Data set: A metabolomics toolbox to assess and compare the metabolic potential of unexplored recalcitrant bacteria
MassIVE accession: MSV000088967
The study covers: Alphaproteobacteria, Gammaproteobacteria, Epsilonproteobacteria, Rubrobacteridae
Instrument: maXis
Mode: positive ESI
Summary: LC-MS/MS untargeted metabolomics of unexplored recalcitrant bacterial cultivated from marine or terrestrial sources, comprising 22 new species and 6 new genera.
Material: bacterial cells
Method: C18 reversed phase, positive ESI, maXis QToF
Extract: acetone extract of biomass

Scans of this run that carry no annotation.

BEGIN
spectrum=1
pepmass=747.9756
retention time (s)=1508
# M/Z;I
713.480;999
713.981;910
714.482;406
467.322;156
714.984;150
745.485;81
177.060;61
END

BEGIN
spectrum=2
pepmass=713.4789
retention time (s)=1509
# M/Z;I
713.479;999
309.278;21
307.263;18
310.282;7
END

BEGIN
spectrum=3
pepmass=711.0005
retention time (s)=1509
# M/Z;I
309.278;999
307.263;804
709.477;748
129.987;154
310.280;151
95.086;147
265.963;145
711.000;141
308.266;139
304.975;120
END

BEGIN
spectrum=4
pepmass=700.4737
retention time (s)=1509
# M/Z;I
700.471;999
362.924;39
226.951;39
END

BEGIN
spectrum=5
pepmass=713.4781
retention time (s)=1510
# M/Z;I
713.479;999
309.279;23
307.264;16
265.964;9
710.984;6
END

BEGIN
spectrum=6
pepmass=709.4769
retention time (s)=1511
# M/Z;I
709.477;999
707.619;421
309.278;410
307.262;249
115.087;161
707.491;156
81.070;131
70.065;128
END

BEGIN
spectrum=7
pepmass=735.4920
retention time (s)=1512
# M/Z;I
735.493;999
735.014;46
END

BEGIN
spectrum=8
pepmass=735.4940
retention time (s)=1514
# M/Z;I
735.493;999
734.988;28
END

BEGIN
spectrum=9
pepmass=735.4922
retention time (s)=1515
# M/Z;I
735.492;999
309.278;27
307.263;22
END

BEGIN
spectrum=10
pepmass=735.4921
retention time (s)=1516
# M/Z;I
735.492;999
309.279;21
307.262;19
310.282;9
END

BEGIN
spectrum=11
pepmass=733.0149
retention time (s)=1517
# M/Z;I
309.279;999
307.264;686
310.284;196
308.267;178
95.085;176
END

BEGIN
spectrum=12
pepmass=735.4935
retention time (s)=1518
# M/Z;I
735.493;999
309.279;30
307.263;20
310.282;9
308.267;6
81.070;6
END

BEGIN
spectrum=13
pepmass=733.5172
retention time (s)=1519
# M/Z;I
309.279;999
307.262;719
731.489;371
731.990;355
308.267;233
310.283;205
END

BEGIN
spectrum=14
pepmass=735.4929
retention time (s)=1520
# M/Z;I
735.493;999
309.279;27
307.264;24
END

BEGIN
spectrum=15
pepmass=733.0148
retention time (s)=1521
# M/Z;I
731.490;999
309.278;625
307.263;377
730.479;205
END

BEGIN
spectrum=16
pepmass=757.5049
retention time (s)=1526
# M/Z;I
757.505;999
757.614;133
END

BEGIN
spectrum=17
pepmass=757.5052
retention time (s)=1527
# M/Z;I
757.505;999
309.279;23
307.263;20
END

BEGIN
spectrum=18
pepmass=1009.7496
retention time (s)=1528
# M/Z;I
1009.750;999
END

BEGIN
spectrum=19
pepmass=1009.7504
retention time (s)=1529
# M/Z;I
1009.751;999
727.497;28
END

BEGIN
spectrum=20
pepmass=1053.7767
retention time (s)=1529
# M/Z;I
1053.776;999
771.523;20
END

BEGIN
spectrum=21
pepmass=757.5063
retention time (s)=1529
# M/Z;I
757.507;999
757.615;274
END

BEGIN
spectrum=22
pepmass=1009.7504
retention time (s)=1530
# M/Z;I
1009.749;999
END

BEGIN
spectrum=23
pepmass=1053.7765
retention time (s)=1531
# M/Z;I
1053.777;999
771.520;30
772.526;14
843.541;10
END

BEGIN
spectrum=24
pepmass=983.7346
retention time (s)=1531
# M/Z;I
983.735;999
END

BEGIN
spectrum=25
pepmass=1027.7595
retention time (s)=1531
# M/Z;I
1027.760;999
1025.722;122
END

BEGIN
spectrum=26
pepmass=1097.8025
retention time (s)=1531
# M/Z;I
1097.803;999
815.551;37
816.552;35
END

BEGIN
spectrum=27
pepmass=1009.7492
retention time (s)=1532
# M/Z;I
1009.751;999
727.496;15
799.518;11
END

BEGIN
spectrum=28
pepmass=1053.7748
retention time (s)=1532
# M/Z;I
1053.778;999
771.523;38
843.543;12
772.527;10
END

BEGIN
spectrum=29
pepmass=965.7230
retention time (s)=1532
# M/Z;I
965.725;999
END

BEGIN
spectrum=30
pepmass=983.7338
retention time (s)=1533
# M/Z;I
983.736;999
701.482;20
END

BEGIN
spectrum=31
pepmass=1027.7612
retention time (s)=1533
# M/Z;I
1027.760;999
1025.723;74
END

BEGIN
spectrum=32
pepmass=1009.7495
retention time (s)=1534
# M/Z;I
1009.751;999
727.495;19
799.514;8
728.501;7
813.529;6
END

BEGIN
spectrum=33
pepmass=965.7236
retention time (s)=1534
# M/Z;I
965.724;999
683.470;12
END

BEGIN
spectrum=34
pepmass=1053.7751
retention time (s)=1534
# M/Z;I
1053.776;999
771.523;28
843.544;14
772.524;9
END

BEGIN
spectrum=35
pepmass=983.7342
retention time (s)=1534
# M/Z;I
983.734;999
981.696;23
701.478;14
END

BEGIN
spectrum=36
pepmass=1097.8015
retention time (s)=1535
# M/Z;I
1097.802;999
815.546;60
816.548;31
END

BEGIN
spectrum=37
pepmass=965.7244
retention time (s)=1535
# M/Z;I
965.724;999
683.469;14
END

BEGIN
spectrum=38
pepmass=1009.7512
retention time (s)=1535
# M/Z;I
1009.750;999
727.494;16
799.516;8
728.498;8
END

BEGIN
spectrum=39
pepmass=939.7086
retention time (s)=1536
# M/Z;I
939.708;999
END

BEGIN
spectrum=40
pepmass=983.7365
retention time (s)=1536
# M/Z;I
983.735;999
981.694;43
END

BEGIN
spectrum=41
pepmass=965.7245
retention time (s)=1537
# M/Z;I
965.725;999
683.468;7
END

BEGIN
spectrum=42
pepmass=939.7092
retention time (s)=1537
# M/Z;I
939.709;999
END

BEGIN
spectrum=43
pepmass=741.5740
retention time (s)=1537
# M/Z;I
741.573;999
459.318;33
604.422;30
604.922;17
END

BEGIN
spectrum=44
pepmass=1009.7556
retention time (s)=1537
# M/Z;I
1009.752;999
727.496;15
763.557;12
799.516;10
728.497;7
764.560;6
481.299;6
END

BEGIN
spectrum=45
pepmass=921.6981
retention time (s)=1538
# M/Z;I
921.698;999
END

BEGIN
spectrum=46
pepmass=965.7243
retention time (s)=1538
# M/Z;I
965.725;999
683.470;11
755.491;6
END

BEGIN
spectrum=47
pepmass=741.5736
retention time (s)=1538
# M/Z;I
741.574;999
459.318;26
604.424;15
724.546;12
151.046;11
604.923;10
605.427;9
END

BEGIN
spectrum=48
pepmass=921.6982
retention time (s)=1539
# M/Z;I
921.697;999
639.443;7
END

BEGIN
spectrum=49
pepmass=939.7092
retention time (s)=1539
# M/Z;I
939.709;999
937.674;24
763.557;21
764.560;14
END

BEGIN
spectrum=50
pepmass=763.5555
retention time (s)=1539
# M/Z;I
763.556;999
481.301;60
174.013;30
104.009;29
62.981;25
191.040;25
173.029;22
END

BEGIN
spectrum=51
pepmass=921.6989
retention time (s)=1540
# M/Z;I
921.699;999
639.444;6
END
